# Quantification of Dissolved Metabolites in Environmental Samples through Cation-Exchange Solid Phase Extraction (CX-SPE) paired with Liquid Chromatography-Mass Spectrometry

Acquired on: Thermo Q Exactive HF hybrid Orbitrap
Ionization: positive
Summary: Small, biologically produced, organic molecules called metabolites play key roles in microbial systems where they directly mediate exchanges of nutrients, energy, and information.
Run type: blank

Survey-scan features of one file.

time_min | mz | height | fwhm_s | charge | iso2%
1.12 | 91.030 | 3.3e5 | 237 | - | -
1.21 | 102.092 | 2.4e5 | 14 | - | -
1.23 | 265.003 | 2.3e5 | 90 | - | -
1.38 | 336.195 | 1.3e5 | 8 | 1 | -
1.40 | 429.016 | 1.7e5 | 74 | - | -
1.46 | 328.100 | 5.3e5 | 9 | 1 | 5
1.46 | 236.164 | 4.4e5 | 8 | 1 | -
1.48 | 473.265 | 4.7e5 | 13 | 1 | 5
1.48 | 460.269 | 1.9e5 | 12 | 1 | -
1.48 | 328.191 | 1.4e5 | 7 | 1 | -
1.49 | 280.133 | 3.5e5 | 7 | 1 | -
1.49 | 283.133 | 1.9e5 | 8 | 1 | -
1.49 | 265.122 | 1.8e5 | 8 | 1 | -
1.49 | 432.238 | 1.8e5 | 18 | - | -
1.49 | 237.127 | 1.6e5 | 7 | 1 | -
1.51 | 415.211 | 1.9e5 | 15 | - | -
1.51 | 313.212 | 1.3e5 | 7 | - | -
1.52 | 300.217 | 5.3e5 | 7 | 1 | -
1.54 | 255.159 | 9.3e5 | 7 | 1 | 4
1.54 | 272.185 | 5.5e5 | 7 | 1 | -
1.56 | 237.091 | 1.9e5 | 7 | 1 | -
1.56 | 195.138 | 1.6e5 | 8 | - | -
1.56 | 239.164 | 1.4e5 | 12 | - | -
1.59 | 300.069 | 3.0e6 | 6 | 1 | 4
1.59 | 358.122 | 2.0e5 | 6 | 1 | -
1.59 | 191.128 | 1.9e5 | 17 | - | -
1.60 | 239.128 | 3.3e5 | 11 | - | -
1.60 | 101.060 | 2.6e5 | 12 | - | -
1.62 | 140.011 | 2.5e5 | 8 | - | -
1.63 | 183.078 | 1.7e6 | 8 | 1 | -
1.63 | 98.985 | 9.6e5 | 8 | - | -
1.63 | 163.075 | 4.5e5 | 11 | 1 | -
1.63 | 158.154 | 2.9e5 | 11 | - | -
1.63 | 155.047 | 2.5e5 | 8 | - | -
1.65 | 141.000 | 3.5e5 | 15 | - | -
1.66 | 214.090 | 9.0e6 | 18 | 1 | 4
1.66 | 199.180 | 3.4e6 | 12 | 1 | -
1.66 | 118.065 | 2.4e6 | 17 | 1 | -
1.66 | 231.116 | 6.0e5 | 17 | 1 | -
1.66 | 158.027 | 5.4e5 | 15 | 1 | 5
1.66 | 309.227 | 2.9e5 | 12 | 1 | -
1.66 | 234.133 | 1.6e5 | 8 | - | -
1.66 | 192.138 | 1.5e5 | 11 | - | -
1.66 | 167.107 | 1.5e5 | 10 | - | -
1.66 | 272.143 | 1.3e5 | 20 | - | -
1.68 | 217.107 | 5.4e5 | 8 | 1 | -
1.68 | 207.159 | 5.2e5 | 7 | 1 | -
1.68 | 423.183 | 5.1e5 | 144 | - | -
1.68 | 224.185 | 1.9e5 | 7 | - | -
1.68 | 228.069 | 1.7e5 | 13 | - | -
1.68 | 178.123 | 1.7e5 | 162 | - | -
1.68 | 105.034 | 1.7e5 | 14 | - | -
1.68 | 105.045 | 1.4e5 | 85 | - | -
1.68 | 173.081 | 1.3e5 | 8 | - | -
1.69 | 251.185 | 1.3e6 | 9 | 1 | -
1.69 | 149.060 | 4.3e5 | 8 | 1 | -
1.69 | 257.233 | 2.4e5 | 12 | 1 | -
1.69 | 115.076 | 1.4e5 | 11 | - | -
1.71 | 163.133 | 4.2e7 | 6 | 1 | 1
1.71 | 107.071 | 6.6e6 | 6 | 1 | -
1.71 | 180.159 | 6.6e6 | 6 | 1 | -
1.71 | 89.060 | 2.9e6 | 6 | 1 | -
1.71 | 130.086 | 1.0e6 | 7 | 1 | -
1.71 | 142.123 | 9.6e5 | 7 | 1 | -
1.71 | 144.138 | 6.7e5 | 8 | 1 | -
1.71 | 101.096 | 6.5e5 | 6 | 1 | -
1.71 | 83.086 | 4.3e5 | 6 | - | -
1.71 | 80.050 | 1.8e5 | 71 | - | -
1.71 | 211.096 | 1.7e5 | 8 | - | -
1.71 | 145.122 | 1.6e5 | 6 | - | -
1.72 | 185.115 | 6.9e5 | 6 | 1 | -
1.72 | 130.159 | 2.5e5 | 73 | - | -
1.72 | 296.243 | 1.9e5 | 8 | - | -
1.74 | 208.191 | 5.5e5 | 7 | 1 | 7
1.74 | 445.165 | 4.6e5 | 99 | - | -
1.74 | 225.196 | 2.2e5 | 18 | 1 | -
1.74 | 213.160 | 2.1e5 | 10 | - | -
1.74 | 400.244 | 2.0e5 | 434 | - | -
1.74 | 148.097 | 1.5e5 | 8 | - | -
1.75 | 81.045 | 2.2e5 | 113 | - | -
1.77 | 171.149 | 1.8e7 | 9 | 1 | -
1.77 | 89.071 | 2.1e5 | 8 | - | -
1.77 | 145.133 | 1.4e5 | 8 | - | -
1.79 | 196.169 | 2.1e7 | 11 | 1 | 1
1.79 | 198.185 | 9.9e5 | 11 | 1 | -
1.79 | 229.202 | 8.8e5 | 8 | 1 | -
1.79 | 73.065 | 6.3e5 | 7 | - | -
1.79 | 226.180 | 5.8e5 | 8 | 1 | -
1.79 | 149.117 | 5.0e5 | 6 | - | -
1.79 | 244.191 | 4.1e5 | 8 | 1 | -
1.79 | 302.244 | 2.1e5 | 7 | - | -
1.79 | 180.102 | 1.9e5 | 10 | - | -
1.79 | 179.128 | 1.9e5 | 7 | - | -
1.79 | 230.084 | 1.8e5 | 8 | - | -
1.79 | 130.123 | 1.8e5 | 10 | - | -
1.79 | 237.169 | 1.5e5 | 8 | - | -
1.79 | 183.101 | 1.4e5 | 8 | - | -
1.80 | 254.223 | 1.5e6 | 10 | 1 | -
1.80 | 179.064 | 4.5e5 | 9 | 1 | -
1.80 | 172.133 | 2.3e5 | 8 | - | -
1.80 | 272.970 | 2.0e5 | 417 | - | -
1.80 | 228.196 | 1.7e5 | 534 | - | -
1.80 | 109.101 | 1.5e5 | 12 | - | -
1.82 | 184.169 | 5.6e7 | 11 | 1 | 1
1.82 | 194.154 | 1.7e6 | 10 | 1 | -
1.82 | 102.092 | 4.2e5 | 14 | - | -
1.82 | 432.280 | 2.9e5 | 9 | 1 | -
1.82 | 379.332 | 2.8e5 | 8 | 1 | -
1.82 | 252.207 | 1.7e5 | 10 | 1 | -
1.83 | 193.143 | 1.0e6 | 7 | 1 | -
1.83 | 242.223 | 4.9e5 | 8 | 1 | -
1.83 | 367.332 | 4.2e5 | 8 | 1 | -
1.83 | 116.107 | 1.9e5 | 9 | - | -
1.83 | 122.097 | 1.5e5 | 34 | - | -
1.85 | 238.201 | 4.2e5 | 7 | 1 | -
1.85 | 210.170 | 2.5e5 | 7 | - | -
1.85 | 117.091 | 2.0e5 | 10 | - | -
1.86 | 135.102 | 1.6e6 | 7 | 1 | -
1.86 | 388.254 | 5.5e5 | 10 | 1 | -
1.86 | 139.075 | 2.8e5 | 7 | - | -
1.88 | 344.228 | 8.5e5 | 9 | 1 | -
1.88 | 165.112 | 4.3e5 | 7 | 1 | -
1.88 | 159.113 | 2.2e5 | 7 | - | -
1.88 | 117.102 | 2.2e5 | 8 | - | -
1.88 | 93.041 | 1.9e5 | 282 | - | -
1.88 | 182.139 | 1.7e5 | 6 | - | -
1.88 | 72.045 | 1.5e5 | 14 | - | -
1.89 | 302.196 | 1.6e5 | 9 | 1 | -
1.89 | 327.201 | 1.4e5 | 9 | - | -
1.91 | 173.060 | 3.5e5 | 9 | 1 | -
1.93 | 125.036 | 2.2e5 | 5 | - | -
1.93 | 157.134 | 1.9e5 | 9 | - | -
1.93 | 162.091 | 1.6e5 | 12 | - | -
1.93 | 212.164 | 1.5e5 | 10 | - | -
1.94 | 166.086 | 7.9e5 | 7 | 1 | -
1.96 | 300.201 | 1.2e6 | 7 | 1 | 3
1.96 | 283.175 | 6.4e5 | 8 | 1 | 14
1.96 | 126.091 | 1.6e5 | 11 | - | -
1.97 | 179.128 | 1.7e5 | 10 | - | -
2.00 | 257.153 | 1.6e5 | 18 | - | -
2.02 | 317.128 | 8.4e5 | 6 | 1 | 5
2.02 | 244.985 | 2.7e5 | 6 | - | -
2.02 | 428.275 | 2.6e5 | 32 | 1 | -
2.02 | 167.107 | 1.7e5 | 11 | - | -
2.02 | 148.076 | 1.5e5 | 10 | - | -
2.02 | 286.012 | 1.4e5 | 7 | - | -
2.04 | 239.149 | 2.3e6 | 7 | 1 | 3
2.04 | 296.045 | 8.4e5 | 267 | 1 | -
2.04 | 256.175 | 7.4e5 | 7 | 1 | -
2.04 | 456.073 | 1.4e5 | 8 | - | -
2.04 | 284.206 | 1.3e5 | 8 | - | -
2.05 | 170.117 | 2.6e5 | 14 | - | -
2.05 | 94.066 | 1.8e5 | 26 | - | -
2.07 | 138.091 | 1.7e5 | 21 | - | -
2.07 | 101.079 | 1.5e5 | 6 | - | -
2.08 | 140.107 | 1.6e5 | 10 | - | -
2.10 | 117.102 | 2.2e5 | 7 | - | -
2.10 | 135.102 | 1.3e5 | 6 | - | -
2.13 | 114.092 | 1.1e7 | 6 | 1 | -
2.15 | 195.123 | 4.4e6 | 6 | 1 | -
2.15 | 212.149 | 5.4e5 | 6 | 1 | -
2.15 | 240.180 | 3.7e5 | 6 | 1 | -
2.15 | 133.086 | 1.4e5 | 7 | - | -
2.16 | 303.112 | 2.0e5 | 6 | - | -
2.21 | 354.098 | 3.6e5 | 200 | 1 | -
2.21 | 382.130 | 2.1e5 | 289 | - | -
2.24 | 110.060 | 3.2e5 | 7 | - | -
2.24 | 239.139 | 2.6e5 | 6 | - | -
2.24 | 158.118 | 1.8e5 | 9 | - | -
2.24 | 180.102 | 1.7e5 | 6 | - | -
2.24 | 124.076 | 1.7e5 | 12 | - | -
2.24 | 155.107 | 1.4e5 | 6 | - | -
2.26 | 151.096 | 4.0e6 | 4 | 1 | -
2.26 | 168.123 | 1.4e6 | 4 | - | -
2.26 | 166.086 | 8.7e5 | 4 | - | -
2.26 | 196.154 | 8.5e5 | 4 | - | -
2.26 | 174.055 | 6.3e5 | 4 | - | -
2.26 | 152.071 | 5.3e5 | 5 | - | -
2.26 | 74.061 | 4.1e5 | 10 | - | -
2.26 | 89.060 | 3.9e5 | 4 | - | -
2.26 | 228.123 | 3.2e5 | 5 | - | -
2.26 | 211.144 | 3.1e5 | 4 | - | -
2.26 | 199.108 | 2.6e5 | 5 | - | -
2.26 | 130.086 | 2.5e5 | 6 | - | -
2.26 | 140.034 | 1.8e5 | 4 | - | -
2.26 | 88.040 | 1.6e5 | 4 | - | -
2.26 | 174.112 | 1.6e5 | 4 | - | -
2.26 | 184.133 | 1.6e5 | 4 | - | -
2.26 | 217.107 | 1.5e5 | 4 | - | -
2.27 | 100.076 | 3.8e6 | 6 | 1 | -
2.27 | 124.087 | 2.9e6 | 6 | 1 | 2
2.27 | 125.082 | 1.0e6 | 7 | 1 | -
2.27 | 98.072 | 3.4e5 | 11 | - | -
2.27 | 82.066 | 2.4e5 | 7 | - | -
2.27 | 186.113 | 2.1e5 | 5 | - | -
2.27 | 138.055 | 1.6e5 | 7 | - | -
2.27 | 144.102 | 1.6e5 | 8 | - | -
2.27 | 197.128 | 1.6e5 | 5 | - | -
2.27 | 187.108 | 1.4e5 | 7 | - | -
2.27 | 135.096 | 1.4e5 | 12 | 1 | -
